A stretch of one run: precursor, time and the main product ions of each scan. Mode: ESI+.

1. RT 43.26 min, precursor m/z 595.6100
98.946/3.8
108.045/26.4
165.033/24.4
241.065/8.9
243.119/4.7
279.738/4.9
297.127/28.9
312.302/5.2
353.190/100.0
354.195/8.5
370.222/4.6
434.662/5.6
502.111/15.9
508.543/5.3
539.238/38.0
539.769/5.9
540.239/8.2

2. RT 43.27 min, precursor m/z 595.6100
284.273/35.2
285.289/53.6
286.289/24.3
293.202/2.6
297.276/3.2
310.271/42.6
311.303/100.0
312.286/71.8
353.251/16.9
502.207/2.3
523.628/2.4
539.282/34.9
540.278/5.3
565.894/2.3
577.503/5.1
578.428/4.9
586.621/2.1

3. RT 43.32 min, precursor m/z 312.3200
199.171/2.0
213.248/2.2
214.210/2.1
228.240/2.4
242.206/2.2
256.231/2.6
275.300/4.0
276.264/5.3
277.265/48.7
294.249/12.6
295.271/100.0

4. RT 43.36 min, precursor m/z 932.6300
311.201/28.4
569.216/9.5
659.741/17.2
666.258/31.0
675.966/6.8
846.410/17.8
869.677/38.4
894.606/38.7
896.968/24.5
914.871/100.0
915.611/26.4

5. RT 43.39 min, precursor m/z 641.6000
183.197/8.5
195.989/8.0
274.017/8.5
312.310/11.1
332.251/14.0
340.040/13.4
389.366/11.3
420.453/13.2
433.096/10.3
434.121/12.5
435.312/20.1
495.361/20.5
535.355/8.5
550.554/14.4
583.493/15.1
584.136/18.5
585.382/61.5
586.341/34.9
597.026/14.4
598.447/10.2
599.350/8.4
605.582/8.8
609.943/10.1
611.634/13.1
615.952/9.2
623.499/16.1
624.387/100.0
625.485/13.1

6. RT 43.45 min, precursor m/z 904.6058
265.236/3.5
309.251/3.9
313.195/3.6
337.403/3.5
353.317/2.1
441.240/8.8
521.587/4.7
602.703/5.2
603.591/4.5
604.661/4.6
621.474/33.1
623.694/3.3
635.467/2.4
667.171/2.5
739.292/5.4
746.328/4.3
758.364/2.4
774.738/4.8
781.678/2.1
806.790/3.6
843.800/4.9
845.515/5.3
869.761/4.1
880.546/11.3
886.308/3.9
887.749/100.0
889.097/5.0

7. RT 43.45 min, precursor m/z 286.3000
102.092/2.8
103.095/1.0
286.304/100.0

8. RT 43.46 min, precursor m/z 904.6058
265.128/3.6
271.143/3.2
309.141/2.8
341.378/8.1
560.915/3.4
603.797/9.4
604.867/8.1
605.641/10.5
621.400/5.8
623.695/4.4
635.441/26.9
642.772/3.8
661.610/3.8
748.198/5.0
776.648/4.5
799.542/2.1
843.675/6.9
848.545/2.3
869.401/6.6
884.520/2.1
886.782/17.4
887.757/100.0

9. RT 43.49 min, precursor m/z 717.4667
191.129/7.6
408.296/12.0
410.205/3.3
532.379/4.4
588.307/3.0
644.333/25.5
661.292/3.8
698.719/3.4
700.393/100.0

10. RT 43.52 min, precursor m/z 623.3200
215.160/4.4
241.208/4.9
242.170/5.5
271.120/6.4
272.258/9.0
273.235/6.4
279.145/4.8
280.174/5.7
321.023/4.8
335.159/8.9
336.203/11.7
337.255/8.6
351.225/4.8
352.242/5.1
361.188/6.5
377.116/8.9
378.176/9.3
417.173/47.4
433.167/46.8
434.193/81.5
435.189/23.6
454.247/6.8
509.257/6.4
510.237/30.0
511.203/35.3
565.407/4.9
566.341/41.0
567.286/100.0

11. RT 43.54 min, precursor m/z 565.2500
215.108/4.6
241.228/4.2
271.200/12.3
279.150/5.8
282.294/2.7
335.155/18.3
453.260/8.3
509.211/100.0
547.579/2.0

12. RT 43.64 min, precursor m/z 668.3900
195.038/3.8
272.212/2.9
273.215/2.1
279.117/2.5
280.120/4.3
311.296/5.6
335.180/4.2
336.183/6.6
337.186/3.1
353.191/4.3
354.193/3.6
434.162/2.5
435.162/2.3
454.129/3.1
455.133/3.2
509.187/3.6
510.193/16.0
511.195/25.9
528.206/2.2
566.255/4.8
567.259/11.5
612.299/5.0
622.319/12.8
623.322/100.0

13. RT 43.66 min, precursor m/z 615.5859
142.998/77.3
263.926/97.5
269.875/68.4
300.214/81.8
329.103/100.0
344.422/81.4
352.966/68.9
555.454/74.1

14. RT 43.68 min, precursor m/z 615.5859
195.160/15.4
263.262/10.8
320.229/14.7
332.336/9.0
335.375/11.5
358.088/13.4
359.148/20.0
378.384/19.6
384.991/15.4
390.150/34.9
400.444/8.4
421.363/20.1
453.355/10.8
469.436/8.8
474.514/11.4
529.322/9.2
541.323/14.0
543.812/14.3
559.226/65.0
560.353/19.2
569.523/8.7
570.411/29.5
579.768/15.1
597.629/65.8
598.696/17.4
599.775/24.5
606.983/100.0
607.594/18.5

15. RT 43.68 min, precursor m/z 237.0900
116.969/70.3
134.980/12.2
152.990/3.3
195.038/100.0

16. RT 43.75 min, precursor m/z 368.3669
110.137/3.5
111.058/4.6
125.081/3.9
151.167/3.3
201.092/3.8
214.157/3.3
233.113/3.2
251.234/3.2
252.252/3.7
254.305/5.6
256.171/10.7
262.128/5.5
266.912/6.3
280.019/3.1
284.251/6.6
285.344/4.1
287.247/3.6
297.221/64.5
308.351/4.1
309.293/4.4
314.256/7.9
326.831/12.3
328.042/6.0
332.411/6.9
333.093/4.7
348.264/4.9
351.303/100.0
352.704/8.0

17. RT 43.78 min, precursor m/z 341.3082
81.095/19.0
95.110/26.9
97.112/31.6
99.121/2.2
109.099/27.2
111.086/19.1
123.109/20.7
125.168/5.2
137.077/15.5
151.083/8.2
165.108/3.4
179.118/3.2
193.211/3.7
201.220/2.1
215.265/3.1
247.273/2.9
249.238/13.6
265.238/9.2
267.228/56.4
285.271/100.0
323.292/12.0

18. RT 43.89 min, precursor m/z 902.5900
257.165/16.0
311.331/4.0
314.741/6.1
375.394/27.7
437.367/7.0
453.353/7.1
592.371/4.8
593.140/4.9
596.402/8.8
603.559/100.0
604.440/17.7
621.402/26.4
626.562/9.7
665.213/7.1
737.303/8.6
746.365/12.5
782.782/9.2
832.384/4.2
857.713/7.9
859.252/8.9
866.538/11.3
884.623/10.2
885.798/24.6

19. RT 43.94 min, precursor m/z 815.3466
116.969/33.3
117.055/4.6
153.044/2.1
167.998/2.2
184.075/7.9
195.038/100.0
233.802/2.2
243.839/2.6
311.297/11.9
328.799/2.2
332.063/2.1
497.169/2.1
547.533/2.3
771.756/2.0

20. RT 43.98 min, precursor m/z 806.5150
241.033/8.8
370.122/57.5
371.126/11.6
588.340/100.0
589.314/26.6
806.507/85.4

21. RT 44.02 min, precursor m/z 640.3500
284.326/3.7
339.291/6.0
371.368/5.3
376.687/4.0
388.235/4.5
412.474/3.3
419.023/2.8
426.230/3.1
433.208/14.7
434.208/15.9
461.445/4.0
493.659/4.0
505.516/3.8
510.540/4.0
559.500/5.3
577.034/3.9
583.245/23.5
584.321/88.7
587.594/3.8
594.771/8.5
602.686/4.5
605.673/4.4
613.858/2.8
622.591/18.2
623.387/100.0
624.282/3.1
628.882/7.8
631.274/5.2

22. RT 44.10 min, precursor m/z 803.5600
174.132/2.1
182.213/2.6
188.036/2.8
203.174/7.9
204.151/4.7
219.109/100.0
220.137/78.8
221.107/15.9
505.108/3.0
522.355/2.2
561.188/3.5
562.358/3.9
715.565/2.2
727.922/2.1
729.795/3.5
730.515/10.6
745.587/3.8
784.875/2.9
786.383/62.6

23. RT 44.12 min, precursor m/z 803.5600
203.213/3.1
204.172/3.1
219.141/100.0
220.220/81.8
221.239/19.6
245.251/2.4
362.335/3.8
432.850/2.5
466.951/2.1
482.521/2.1
498.356/3.0
617.743/2.5
655.481/2.9
678.214/2.0
728.297/3.2
729.619/7.2
730.746/5.4
784.359/2.3
785.355/12.8
786.525/68.4
788.231/4.9

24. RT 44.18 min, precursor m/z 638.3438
311.295/2.1
337.026/2.8
393.089/9.7
394.094/9.3
509.168/3.2
525.185/9.8
526.187/24.7
581.246/14.7
582.251/100.0

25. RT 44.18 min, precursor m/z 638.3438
525.400/2.1
526.264/4.5
581.287/15.5
582.303/100.0
583.243/3.5
593.545/2.2
621.340/70.9
622.072/3.4

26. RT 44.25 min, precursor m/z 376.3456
91.055/20.0
96.959/3.8
98.114/4.5
117.010/6.0
147.022/12.9
163.017/7.4
175.015/6.0
223.055/7.2
239.050/6.6
245.000/27.1
264.055/7.0
273.173/4.2
278.223/4.1
320.116/21.8
321.031/100.0

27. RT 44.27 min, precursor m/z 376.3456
157.165/2.5
211.032/2.4
227.089/3.5
245.073/3.3
292.269/4.9
300.201/2.7
317.239/3.8
319.132/11.3
320.178/38.2
321.086/100.0
331.186/3.5
335.364/3.5
341.215/3.2
358.406/12.6
359.389/42.4

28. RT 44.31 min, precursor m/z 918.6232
309.301/3.0
355.278/4.9
369.419/5.3
455.528/4.1
566.211/3.7
575.265/3.9
619.562/3.4
621.290/100.0
622.109/3.4
637.357/34.7
660.448/3.3
718.907/4.3
730.570/3.3
830.620/3.4
833.420/6.0
855.665/2.6
858.862/2.2
900.269/5.1
901.840/5.9

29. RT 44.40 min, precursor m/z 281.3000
97.095/3.1
121.073/5.0
124.087/6.3
127.990/4.2
134.120/4.3
140.911/3.1
143.114/4.5
151.163/6.4
165.162/5.3
166.131/2.3
167.170/3.1
169.169/3.0
170.108/10.0
177.206/4.1
191.169/2.7
197.166/4.1
198.240/2.2
223.194/2.4
246.221/16.3
247.201/39.2
263.307/10.2
264.277/61.1
265.305/100.0

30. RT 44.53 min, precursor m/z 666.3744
215.145/2.7
223.054/3.4
271.208/6.1
279.117/9.4
335.180/10.1
433.157/3.9
453.127/6.1
509.190/37.4
565.253/15.7
621.315/100.0

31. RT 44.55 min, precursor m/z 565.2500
215.200/4.0
241.186/4.4
271.191/10.0
279.125/5.4
282.257/2.7
335.195/17.3
453.162/8.0
509.218/100.0

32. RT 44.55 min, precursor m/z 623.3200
147.118/3.9
148.122/2.5
189.165/1.4
223.055/0.8
239.049/1.1
240.052/0.7
245.000/3.3
246.003/0.9
279.116/0.7
280.120/0.6
295.112/1.8
296.116/1.7
321.032/1.1
322.035/0.8
352.178/0.6
377.095/2.7
378.098/3.2
379.100/1.2
433.158/14.4
434.161/26.2
435.164/12.4
510.194/0.8
566.257/0.6
567.256/0.6
623.323/100.0

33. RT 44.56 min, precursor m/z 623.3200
241.149/3.1
242.165/4.1
271.188/3.5
272.201/6.8
273.203/4.2
279.097/4.1
280.139/3.7
295.082/3.0
335.103/3.8
336.167/6.9
337.175/5.5
352.269/5.2
361.182/3.9
377.095/6.8
378.083/8.6
417.161/28.5
433.175/38.2
434.166/60.3
435.178/17.1
454.174/5.5
455.217/3.2
509.214/3.6
510.220/20.3
511.238/24.7
565.423/4.1
566.359/28.3
567.312/59.3
623.315/100.0

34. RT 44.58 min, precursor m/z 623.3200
242.196/5.8
271.220/6.8
272.251/9.1
273.236/6.6
279.146/4.9
280.180/7.0
296.155/5.9
321.032/6.0
335.180/6.2
336.185/8.0
337.271/10.0
351.268/4.4
352.212/8.8
361.220/5.4
377.099/10.7
378.131/10.0
417.221/46.6
433.215/64.1
434.201/100.0
435.204/27.7
454.172/10.9
455.208/4.6
509.242/7.1
510.248/40.3
511.242/35.4
565.375/6.2
566.366/44.8
567.312/97.2

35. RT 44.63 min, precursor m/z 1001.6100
290.713/6.9
320.786/14.2
343.273/4.1
387.767/7.3
406.720/6.3
530.606/7.3
552.561/8.1
599.439/6.4
643.408/77.8
663.546/9.0
718.503/8.1
720.376/5.4
762.661/6.8
789.717/5.4
790.774/7.0
822.977/6.1
874.156/9.8
906.367/5.3
909.760/5.6
916.958/4.8
937.848/4.9
946.699/12.4
947.552/4.1
953.845/7.7
957.798/17.5
964.564/7.3
991.056/4.5
1001.599/100.0

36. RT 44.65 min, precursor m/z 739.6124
96.908/6.9
150.951/7.3
161.104/7.0
213.128/20.2
214.130/11.1
355.142/8.6
422.385/6.9
532.284/42.5
533.286/100.0
548.279/11.2
549.278/25.4
682.342/12.4
683.354/35.6

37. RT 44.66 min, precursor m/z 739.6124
242.100/2.7
304.140/4.8
455.177/2.3
458.353/3.5
483.200/3.2
502.361/3.8
503.330/3.4
521.397/4.6
522.399/18.1
532.300/32.4
533.334/97.2
534.389/7.5
548.329/20.1
549.371/26.7
550.453/3.6
598.653/2.9
639.287/3.2
647.464/3.7
663.369/2.4
667.937/2.5
671.312/3.1
675.771/4.2
679.193/7.9
682.507/17.6
683.395/100.0
684.406/23.0
721.466/9.3
722.466/3.7

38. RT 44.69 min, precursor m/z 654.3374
99.027/4.5
117.011/2.9
133.088/4.0
164.874/2.1
165.033/3.3
190.087/4.9
230.830/2.5
311.297/100.0
329.097/2.7
330.100/3.2
409.068/5.7
410.071/6.4
419.164/2.1
492.339/2.2
541.160/3.0
541.936/2.2
542.163/10.4
561.011/2.2
581.239/2.5
598.228/17.7

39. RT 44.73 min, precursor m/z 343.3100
81.087/21.6
82.102/13.0
83.112/12.1
85.107/10.5
89.061/2.7
95.092/32.6
96.098/14.4
98.129/19.4
99.072/4.6
109.107/20.4
110.109/12.6
111.145/20.0
123.084/19.1
124.098/16.6
125.143/6.0
137.112/11.0
138.157/11.3
151.179/5.0
152.164/8.0
165.190/3.3
250.281/14.2
267.299/11.8
268.266/54.4
269.288/19.0
285.291/23.2
286.278/100.0
287.274/44.6

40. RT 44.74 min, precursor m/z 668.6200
335.182/2.7
336.182/3.6
337.184/2.2
510.193/8.5
511.195/13.5
566.257/6.1
567.258/16.0
622.319/11.8
623.322/100.0

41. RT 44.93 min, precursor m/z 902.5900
255.884/7.7
285.207/8.8
434.391/11.0
471.417/10.6
478.303/8.9
603.559/100.0
604.553/5.8
615.278/4.3
621.448/11.7
696.153/11.4
708.285/7.4
737.589/4.1
817.725/8.4
828.792/10.9
838.707/7.9
841.042/7.8
842.545/21.1
845.545/10.2
846.694/22.2
848.673/6.5
859.557/10.7
860.341/6.4
867.813/5.2
871.881/9.2
872.815/4.5
884.722/15.8
885.760/12.0
899.066/5.1

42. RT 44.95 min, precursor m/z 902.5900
229.278/8.0
388.760/14.9
519.532/13.7
537.390/10.7
544.432/8.4
577.829/8.2
583.359/13.2
603.663/100.0
605.722/35.6
630.411/8.2
684.470/9.4
689.538/7.6
690.531/18.7
711.184/9.0
768.895/28.9
782.836/14.2
791.797/14.8
812.618/18.4
817.544/8.3
818.767/12.1
842.428/57.2
844.701/27.1
857.531/24.7
866.731/9.0
870.458/9.2
872.655/8.2
884.696/8.7
885.880/61.7

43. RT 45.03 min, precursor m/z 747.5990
406.379/13.3
407.322/100.0
408.283/11.2
463.445/14.5
481.415/33.5
629.707/16.3
630.727/10.5

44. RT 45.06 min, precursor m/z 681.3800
195.016/13.2
219.263/9.0
244.958/6.2
311.263/21.6
313.255/7.4
323.216/29.2
350.939/13.3
353.173/7.8
397.439/30.1
405.298/6.7
449.851/8.1
512.886/5.9
524.239/7.6
552.593/5.8
567.486/6.2
596.264/7.8
621.467/27.4
622.444/100.0
623.668/8.8
624.751/11.1
625.481/9.4
628.263/8.2
641.455/6.7
649.596/11.1
651.781/7.6
653.566/6.8
663.593/31.2
672.388/10.2

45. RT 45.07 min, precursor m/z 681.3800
195.067/7.2
323.296/37.7
339.418/14.4
341.237/8.6
397.312/18.8
409.251/5.9
415.257/13.4
492.358/5.4
508.945/24.6
532.355/8.3
553.325/9.9
554.721/8.2
557.825/5.6
563.742/5.9
581.686/10.2
607.428/18.1
616.435/7.9
621.489/18.8
622.425/100.0
623.429/14.6
627.304/5.9
646.584/11.5
649.691/6.1
651.738/12.5
662.893/7.1
663.853/22.4
664.648/13.7
673.134/23.9

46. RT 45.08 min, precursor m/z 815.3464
116.969/30.3
184.075/10.6
195.038/100.0

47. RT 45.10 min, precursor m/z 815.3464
184.158/2.4
194.997/100.0
219.243/4.2
457.352/21.2
686.044/2.2
741.652/2.2
755.581/49.0
757.504/2.6
759.432/2.5
770.613/2.6
796.604/2.8
797.693/4.3
798.524/5.9

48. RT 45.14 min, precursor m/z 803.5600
107.106/3.7
163.113/5.9
169.902/4.8
185.999/4.0
219.176/100.0
220.179/17.7
221.180/6.8
252.861/5.9
259.255/4.8
272.190/4.5
321.760/5.0
356.817/5.1
376.866/4.2
413.269/16.5
529.667/4.7
551.576/5.1
598.148/5.1
686.100/4.5

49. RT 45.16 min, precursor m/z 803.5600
203.086/7.3
203.993/5.9
219.141/100.0
220.142/85.0
221.163/17.4
413.312/51.3
414.412/4.3
505.155/3.4
544.248/4.3
562.378/8.9
600.475/5.1
673.607/2.8
674.477/3.9
677.617/2.4
729.699/10.7
730.620/15.1
760.418/2.1
772.690/4.9
785.029/7.9
785.968/25.7
786.594/44.0

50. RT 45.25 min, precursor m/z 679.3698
323.258/18.3
339.250/8.1
363.070/6.2
399.182/3.8
400.230/3.9
414.408/3.7
423.481/3.2
489.203/6.9
507.513/9.1
565.341/11.8
566.790/6.8
581.662/12.0
600.583/7.3
621.406/100.0
623.638/29.2
661.366/24.5
662.541/5.0

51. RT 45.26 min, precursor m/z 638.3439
337.025/3.7
393.090/6.8
394.093/7.6
453.112/2.5
509.170/2.5
525.185/7.3
526.188/26.3
581.247/13.6
582.251/100.0

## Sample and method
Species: Mus musculus
Instrument: LTQ Orbitrap Velos
Preparation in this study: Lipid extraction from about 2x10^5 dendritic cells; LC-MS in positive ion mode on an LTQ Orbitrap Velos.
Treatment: West Nile virus wild type (WNV-NY)
Material: dendritic cells
Time: 24 h
Method: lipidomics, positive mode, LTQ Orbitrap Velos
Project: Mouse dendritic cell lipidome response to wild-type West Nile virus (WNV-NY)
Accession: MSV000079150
